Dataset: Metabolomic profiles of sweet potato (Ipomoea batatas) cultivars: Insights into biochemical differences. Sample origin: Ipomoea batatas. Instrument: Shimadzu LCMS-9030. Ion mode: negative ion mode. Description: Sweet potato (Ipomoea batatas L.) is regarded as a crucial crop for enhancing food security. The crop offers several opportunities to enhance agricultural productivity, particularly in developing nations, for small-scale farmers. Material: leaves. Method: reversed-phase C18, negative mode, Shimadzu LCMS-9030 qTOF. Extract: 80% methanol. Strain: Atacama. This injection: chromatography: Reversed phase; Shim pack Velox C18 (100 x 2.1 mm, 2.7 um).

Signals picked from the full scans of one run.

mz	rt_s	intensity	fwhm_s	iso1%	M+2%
517.5937	230	3.0e3	8	-	-
415.1286	230	2.3e3	4	-	-
517.2355	230	1.9e3	10	-	-
516.9862	230	1.6e3	9	-	-
599.1451	230	2.6e3	8	-	-
516.4211	230	2.0e3	4	-	-
382.9921	230	1.4e3	6	-	-
513.2664	230	1.4e3	2	-	-
511.8330	230	1.3e3	2	-	-
516.9555	230	1.2e3	5	-	-
518.5746	230	1.0e3	9	-	-
838.1970	230	2.8e3	4	-	-
887.2079	230	1.1e3	3	-	-
519.1655	230	1.1e3	8	-	-
513.1660	230	9.6e2	1	-	-
512.1036	231	1.6e3	5	-	-
701.1409	231	1.5e3	5	-	-
611.1182	231	1.5e3	11	-	-
580.1400	231	1.4e3	3	-	-
369.1223	231	1.2e3	7	-	-
517.1754	231	1.1e3	6	-	-
666.2085	231	9.8e2	6	-	-
513.2015	231	4.0e3	12	39	-
516.6635	231	3.8e3	9	-	-
519.1280	231	2.9e3	11	-	-
575.1421	231	2.6e3	4	36	-
599.1085	231	1.4e3	7	-	-
518.2133	231	1.4e3	9	-	-
725.1746	231	1.3e3	6	-	-
517.9957	231	1.1e3	11	-	-
615.0456	231	4.3e3	9	48	-
515.8351	231	3.6e3	9	-	-
516.4731	231	2.8e3	9	-	-
517.7313	231	2.5e3	9	-	-
517.2030	231	2.5e3	9	-	-
512.6080	231	2.3e3	2	-	-
514.9359	231	1.9e3	2	-	-
512.8686	231	1.3e3	2	-	-
499.1465	231	1.2e3	3	-	-
345.0656	231	1.0e3	3	-	-
433.2084	232	2.0e3	8	36	-
354.0162	232	1.8e3	1	-	-
371.0777	232	1.7e3	8	-	-
535.1100	232	3.3e3	5	32	-
513.1047	232	3.0e3	19	-	-
723.1587	232	1.6e3	7	-	-
552.1007	232	1.3e3	11	-	-
985.2480	232	1.0e3	3	-	-
491.1212	232	2.5e3	9	29	-
993.2333	232	2.3e3	5	66	-
915.2220	232	1.1e3	3	-	-
515.3508	232	1.4e3	7	-	-
367.1065	233	2.9e3	6	19	-
551.0970	233	4.0e3	11	-	-
927.1840	233	3.4e3	4	50	-
963.2607	233	1.7e3	4	-	-
687.1148	233	1.6e3	7	-	-
516.2611	233	1.4e3	5	-	-
777.1700	233	1.3e3	3	-	-
805.1695	233	1.2e3	5	-	-
845.0896	233	1.1e3	3	-	-
173.0454	233	1.0e3	5	-	-
982.2269	233	1.0e3	4	-	-
447.1334	233	1.7e3	3	-	-
627.1960	233	2.8e3	7	-	-
629.1140	233	1.1e3	6	-	-
999.2181	233	1.1e3	10	-	-
870.1887	233	2.1e3	3	67	-
901.1852	233	1.1e3	5	-	-
899.2271	234	2.1e3	3	-	-
840.2110	234	1.9e3	5	-	-
519.1958	234	1.7e3	7	-	-
441.1430	234	3.8e3	5	-	-
327.0956	234	1.6e3	4	-	-
710.1811	234	1.4e3	13	-	-
495.5446	234	1.4e3	8	-	-
753.1074	234	2.3e3	6	82	-
989.2388	234	1.7e3	4	62	-
512.9609	234	1.4e3	7	-	-
992.1633	234	1.4e3	3	77	-
635.1453	234	1.1e3	6	-	-
691.1330	234	1.1e3	3	-	-
943.1951	234	1.1e3	3	-	-
633.0567	234	1.9e3	4	32	-
821.1080	234	1.7e3	4	-	-
596.1376	234	1.3e3	6	-	-
629.1943	234	1.1e3	3	-	-
469.1348	234	1.1e3	4	-	-
516.6148	235	2.7e3	3	-	-
881.1266	235	1.8e3	4	46	-
539.1078	235	1.5e3	12	-	-
727.0934	235	1.4e3	4	-	-
969.2783	235	1.3e3	3	-	-
583.1071	235	1.1e3	4	-	-
755.1871	235	1.0e3	3	-	-
779.1867	235	3.4e3	3	48	-
339.1091	235	2.8e3	5	-	-
734.1006	235	2.3e3	5	58	-
553.1604	235	1.7e3	5	-	-
513.6054	235	1.2e3	4	-	-
